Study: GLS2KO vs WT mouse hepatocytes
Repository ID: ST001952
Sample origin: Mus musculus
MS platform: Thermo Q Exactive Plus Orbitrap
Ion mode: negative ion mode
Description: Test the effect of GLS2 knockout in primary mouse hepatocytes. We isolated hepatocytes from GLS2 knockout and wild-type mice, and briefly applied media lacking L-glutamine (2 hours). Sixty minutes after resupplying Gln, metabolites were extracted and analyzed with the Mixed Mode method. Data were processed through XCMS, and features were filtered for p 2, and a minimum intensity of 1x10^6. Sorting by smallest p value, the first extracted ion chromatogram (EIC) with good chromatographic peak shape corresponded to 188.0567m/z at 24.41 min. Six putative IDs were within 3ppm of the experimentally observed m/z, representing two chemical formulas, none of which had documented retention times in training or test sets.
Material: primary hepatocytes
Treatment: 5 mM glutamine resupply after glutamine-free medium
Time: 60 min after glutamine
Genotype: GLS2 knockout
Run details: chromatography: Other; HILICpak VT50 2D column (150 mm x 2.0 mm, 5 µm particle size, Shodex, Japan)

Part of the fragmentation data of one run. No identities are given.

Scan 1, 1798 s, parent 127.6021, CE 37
ions <- data.frame(moz = c(72.6623, 74.6408, 56.6726, 58.3852, 53.4296),
  h = c(999, 921, 885, 822, 809))

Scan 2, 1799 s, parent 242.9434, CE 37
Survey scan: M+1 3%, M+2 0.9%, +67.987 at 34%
ions <- data.frame(moz = c(174.9561, 146.9612, 118.9662, 71.7010, 57.6729, 80.7276, 65.3519, 62.7527),
  h = c(999, 421, 182, 60, 29, 27, 21, 20))

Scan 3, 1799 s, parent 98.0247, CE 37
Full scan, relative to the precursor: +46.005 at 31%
ions <- data.frame(moz = c(51.4600, 54.6218, 80.7519, 71.2633, 63.5775),
  h = c(999, 982, 821, 820, 767))

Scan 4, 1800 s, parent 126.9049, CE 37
ions <- data.frame(moz = c(126.9051),
  h = c(999))

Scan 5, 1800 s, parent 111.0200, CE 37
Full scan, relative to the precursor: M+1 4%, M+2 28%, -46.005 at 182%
ions <- data.frame(moz = c(72.3551, 89.5993, 56.7743, 111.0218, 64.0192, 73.9485),
  h = c(999, 599, 523, 519, 480, 452))

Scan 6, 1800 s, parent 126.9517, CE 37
ions <- data.frame(moz = c(126.9051),
  h = c(999))

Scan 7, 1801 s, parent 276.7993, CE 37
ions <- data.frame(moz = c(126.9051, 276.7995),
  h = c(999, 636))

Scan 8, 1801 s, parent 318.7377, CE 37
ions <- data.frame(moz = c(318.7381, 126.9054, 140.8941, 147.1875),
  h = c(999, 252, 18, 17))

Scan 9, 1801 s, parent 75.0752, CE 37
ions <- data.frame(moz = c(72.9931),
  h = c(999))

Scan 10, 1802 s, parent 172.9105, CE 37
ions <- data.frame(moz = c(75.0088, 154.9476, 170.1189, 73.9400),
  h = c(999, 233, 38, 33))

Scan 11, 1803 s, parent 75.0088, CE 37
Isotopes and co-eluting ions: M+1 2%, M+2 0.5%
ions <- data.frame(moz = c(75.0088, 72.9931),
  h = c(999, 76))

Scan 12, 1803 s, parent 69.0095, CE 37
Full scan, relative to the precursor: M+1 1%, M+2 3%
ions <- data.frame(moz = c(69.0094),
  h = c(999))

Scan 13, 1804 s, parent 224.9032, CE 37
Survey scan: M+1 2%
ions <- data.frame(moz = c(126.9052, 224.9026),
  h = c(999, 35))

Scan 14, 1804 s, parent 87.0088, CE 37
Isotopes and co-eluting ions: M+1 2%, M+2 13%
ions <- data.frame(moz = c(87.0088),
  h = c(999))

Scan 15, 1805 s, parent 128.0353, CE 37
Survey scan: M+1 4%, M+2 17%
ions <- data.frame(moz = c(128.0355, 71.3483),
  h = c(999, 221))

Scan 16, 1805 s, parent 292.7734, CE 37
ions <- data.frame(moz = c(126.9052, 292.7734, 188.6978, 72.5736, 127.6649, 66.2055, 65.9834),
  h = c(999, 391, 28, 27, 24, 23, 22))

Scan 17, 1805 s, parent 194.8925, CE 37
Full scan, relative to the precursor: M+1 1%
ions <- data.frame(moz = c(126.9051, 194.8927),
  h = c(999, 36))

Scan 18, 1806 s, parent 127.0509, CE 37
ions <- data.frame(moz = c(126.9051, 127.0514),
  h = c(999, 8))

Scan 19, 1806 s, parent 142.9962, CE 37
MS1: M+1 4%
ions <- data.frame(moz = c(75.0088, 70.4932, 60.3661),
  h = c(999, 53, 52))

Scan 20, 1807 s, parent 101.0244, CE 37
ions <- data.frame(moz = c(84.9514),
  h = c(999))

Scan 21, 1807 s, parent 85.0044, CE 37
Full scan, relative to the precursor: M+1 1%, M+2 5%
ions <- data.frame(moz = c(85.0043, 57.9931),
  h = c(999, 55))

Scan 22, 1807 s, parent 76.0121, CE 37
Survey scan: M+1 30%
ions <- data.frame(moz = c(76.0121, 71.0177, 71.0218, 68.1142, 51.2703, 53.5981),
  h = c(999, 348, 203, 115, 83, 78))

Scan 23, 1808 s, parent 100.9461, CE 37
ions <- data.frame(moz = c(100.9462, 84.9512, 71.0267, 71.0307),
  h = c(999, 44, 14, 8))

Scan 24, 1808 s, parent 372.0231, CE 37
ions <- data.frame(moz = c(126.9051),
  h = c(999))

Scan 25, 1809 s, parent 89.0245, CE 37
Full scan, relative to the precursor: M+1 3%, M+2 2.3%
ions <- data.frame(moz = c(89.0246, 72.4508, 53.5242, 62.2274),
  h = c(999, 56, 37, 34))

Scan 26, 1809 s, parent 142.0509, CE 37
ions <- data.frame(moz = c(57.1880, 86.1972, 51.8914, 78.1155, 76.4207),
  h = c(999, 798, 787, 759, 718))

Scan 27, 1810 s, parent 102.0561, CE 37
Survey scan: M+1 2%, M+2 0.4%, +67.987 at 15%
ions <- data.frame(moz = c(102.0560, 72.3750),
  h = c(999, 279))

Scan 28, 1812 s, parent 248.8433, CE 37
ions <- data.frame(moz = c(98.9490, 248.8442, 112.9857, 126.9050, 78.9418),
  h = c(999, 134, 131, 125, 13))

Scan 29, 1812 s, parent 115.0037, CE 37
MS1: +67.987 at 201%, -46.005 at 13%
ions <- data.frame(moz = c(79.0151, 66.8078),
  h = c(999, 980))

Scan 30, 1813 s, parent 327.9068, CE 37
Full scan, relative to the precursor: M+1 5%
ions <- data.frame(moz = c(126.9051, 127.7626, 57.1905, 159.7188),
  h = c(999, 21, 18, 18))
